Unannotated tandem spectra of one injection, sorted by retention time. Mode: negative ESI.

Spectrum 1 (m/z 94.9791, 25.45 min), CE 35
mass	94.979	76.968
Int.	6377	10000

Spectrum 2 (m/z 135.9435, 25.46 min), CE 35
mass	135.944	109.941
Int.	6919	10000

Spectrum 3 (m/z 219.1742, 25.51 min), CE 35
mass	219.267	219.174	219.130	219.113	219.094
Int.	113	10000	72	107	100

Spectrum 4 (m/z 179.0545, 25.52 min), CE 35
mass	179.054	123.296	102.307	87.007	73.910	65.594	57.750
Int.	10000	7407	6333	8999	6968	6738	5630

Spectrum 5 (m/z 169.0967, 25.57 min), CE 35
mass	169.097	156.121	125.095	102.993	71.012
Int.	10000	256	593	278	903

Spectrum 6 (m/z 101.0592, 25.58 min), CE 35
mass	101.059	99.041	60.992	56.994
Int.	10000	540	4651	9097

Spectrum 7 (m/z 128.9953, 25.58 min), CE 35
mass	128.995	85.028	68.994	58.992
Int.	10000	385	6230	6641

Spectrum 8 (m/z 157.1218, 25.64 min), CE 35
mass	157.122	113.059	98.134	96.074	90.970	77.042
Int.	10000	1516	221	227	267	250

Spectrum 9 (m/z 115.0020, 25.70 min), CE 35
mass	115.002	71.049	71.012	68.994	59.012
Int.	967	870	10000	1033	444

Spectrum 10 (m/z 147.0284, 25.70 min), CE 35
mass	147.028	115.879	85.028	59.081
Int.	10000	7744	8381	7194

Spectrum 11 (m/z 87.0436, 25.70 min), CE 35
mass	87.044	80.320	78.934	76.420	71.522	70.180	55.660
Int.	10000	362	392	412	425	378	380

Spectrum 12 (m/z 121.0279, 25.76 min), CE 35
mass	121.028	94.992	93.033
Int.	10000	2213	1427

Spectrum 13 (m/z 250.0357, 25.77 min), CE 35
mass	166.053
Int.	10000

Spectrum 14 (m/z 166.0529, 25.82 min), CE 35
mass	166.053	80.964	79.956	68.994
Int.	10000	248	3574	560

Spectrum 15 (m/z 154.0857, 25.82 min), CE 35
mass	154.086	137.916	131.123	127.025	85.003	72.082
Int.	10000	550	514	663	752	535

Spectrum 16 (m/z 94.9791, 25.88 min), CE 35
mass	94.979	76.969
Int.	7104	10000

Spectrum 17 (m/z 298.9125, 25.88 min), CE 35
mass	298.913	280.902	232.924	214.913	166.053
Int.	1631	10000	1277	1976	645

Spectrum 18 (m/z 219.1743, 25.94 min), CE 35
mass	219.258	219.208	219.174	219.131	219.116	219.097	219.076
Int.	128	91	10000	87	73	56	57

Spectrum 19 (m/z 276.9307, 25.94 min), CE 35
mass	276.931	264.114	258.921	240.909
Int.	10000	460	2355	604

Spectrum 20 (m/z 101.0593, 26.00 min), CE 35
mass	101.059	99.041	60.992	56.994
Int.	10000	492	5215	9761

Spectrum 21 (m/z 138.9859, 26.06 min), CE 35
mass	130.021	113.933	78.958	73.028
Int.	2450	10000	6616	2927

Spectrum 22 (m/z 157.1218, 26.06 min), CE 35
mass	157.122	113.059	95.049	90.970
Int.	10000	1505	243	608

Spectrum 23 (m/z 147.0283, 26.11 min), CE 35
mass	147.028	137.882
Int.	10000	5855

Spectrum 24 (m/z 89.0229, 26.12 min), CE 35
mass	89.023	87.044	83.008	73.010
Int.	10000	337	319	506

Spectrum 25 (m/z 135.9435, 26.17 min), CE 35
mass	135.943	109.941
Int.	7969	10000

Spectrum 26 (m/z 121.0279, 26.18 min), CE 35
mass	121.028	94.991	79.956	75.028	64.918	62.984
Int.	10000	1495	1478	818	886	755

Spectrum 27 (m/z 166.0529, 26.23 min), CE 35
mass	166.053	80.964	79.956	68.994
Int.	10000	302	3745	587

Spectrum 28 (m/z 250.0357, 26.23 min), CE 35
mass	166.053
Int.	10000

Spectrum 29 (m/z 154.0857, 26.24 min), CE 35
mass	154.086	137.122	127.025	85.003
Int.	10000	588	1207	1421

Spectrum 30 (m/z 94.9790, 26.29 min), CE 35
mass	94.979	76.968
Int.	7788	10000

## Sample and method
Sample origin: Mus musculus
MS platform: Thermo Q Exactive Orbitrap
Time: embryonic day 12
Treatment: 13C-glucose infusion of dam for 3 hours
Material: fetal brain
Health: normal pregnancy (euglycemic)
Genotype: wild type dam
Run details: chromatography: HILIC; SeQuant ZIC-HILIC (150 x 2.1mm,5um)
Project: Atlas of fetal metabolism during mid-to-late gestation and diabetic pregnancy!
